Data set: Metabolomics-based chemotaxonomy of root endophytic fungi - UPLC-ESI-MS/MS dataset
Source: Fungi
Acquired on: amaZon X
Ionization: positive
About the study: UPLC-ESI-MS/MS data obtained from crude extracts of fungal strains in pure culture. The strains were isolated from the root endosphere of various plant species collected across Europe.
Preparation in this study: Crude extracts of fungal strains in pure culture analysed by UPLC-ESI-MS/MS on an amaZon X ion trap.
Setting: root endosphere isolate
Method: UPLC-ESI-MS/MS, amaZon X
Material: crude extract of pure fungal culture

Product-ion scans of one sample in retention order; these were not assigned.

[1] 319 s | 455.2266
329.102	6.8
339.098	6.2
355.085	13.5
356.099	6.6
357.119	8.7
381.061	6.1
393.166	8.8
405.142	5.4
411.169	4.8
435.176	19.9
436.159	11.5
437.148	100.0
438.157	24.1
439.112	10.6

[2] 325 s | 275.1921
144.057	100.0
147.113	16.2
199.065	18.9
201.070	29.0
213.068	37.0
215.068	15.9
227.072	25.9
229.051	20.2
231.127	40.8
241.108	70.2
245.098	25.5
255.096	84.1
256.088	36.9
257.131	48.6

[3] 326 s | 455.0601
273.033	16.3
313.062	20.0
337.078	17.8
355.079	86.4
356.054	14.9
393.087	21.1
395.146	46.5
409.174	16.8
413.104	12.2
435.118	56.7
436.085	18.0
437.136	100.0
438.086	29.5
439.073	19.5

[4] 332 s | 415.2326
243.038	13.2
315.109	14.7
335.088	9.2
337.171	14.0
355.098	11.5
361.112	9.9
369.139	26.0
370.134	10.4
379.154	33.3
380.219	9.4
395.162	12.6
396.103	15.3
397.123	100.0
398.126	21.4

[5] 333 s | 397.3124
243.089	17.8
273.063	19.7
287.097	45.7
315.141	20.9
319.123	22.4
333.142	16.5
337.218	22.6
351.161	36.4
355.136	13.2
361.117	16.6
369.151	12.7
378.209	14.1
379.172	100.0
380.153	17.1

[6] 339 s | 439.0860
295.079	25.6
313.104	9.2
319.084	10.4
359.117	35.1
363.121	28.6
364.129	9.7
377.129	47.6
378.090	10.9
381.125	64.8
382.113	12.2
395.136	44.1
403.122	21.8
421.157	100.0
422.166	28.7

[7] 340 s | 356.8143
225.175	4.1
269.087	9.8
277.163	4.3
295.120	10.3
319.115	5.1
337.130	100.0
338.135	23.4
339.130	6.6

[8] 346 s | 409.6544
253.073	9.9
291.014	16.1
308.043	14.0
309.039	100.0
310.029	13.5
323.085	16.3
337.094	15.1
349.128	9.9
351.077	12.5
353.097	10.0
391.083	72.9
392.097	10.3
393.162	25.5
394.124	11.3

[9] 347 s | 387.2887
269.113	4.5
285.078	4.4
287.075	11.3
309.105	11.6
327.154	15.2
329.079	12.9
345.112	4.8
351.113	11.6
369.125	100.0
370.143	18.4

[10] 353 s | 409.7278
281.112	17.3
291.073	22.1
309.049	82.3
309.203	20.8
351.077	30.4
363.201	20.8
365.128	14.6
373.126	14.5
390.161	29.2
391.147	100.0
392.105	28.7
393.163	50.8
394.024	14.6
399.180	21.7

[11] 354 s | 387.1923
151.062	28.1
227.160	16.0
269.082	18.2
281.183	15.0
307.122	25.3
309.116	23.2
311.131	17.2
325.137	48.0
327.145	16.9
349.130	36.4
351.123	29.0
367.148	75.7
368.191	28.1
369.125	100.0

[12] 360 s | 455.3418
281.043	17.0
313.087	43.8
355.135	58.5
356.118	14.9
357.137	25.7
373.110	100.0
379.120	20.3
395.116	23.8
397.113	21.2
435.250	27.1
436.139	19.6
437.151	88.1
438.147	15.9
439.172	38.6
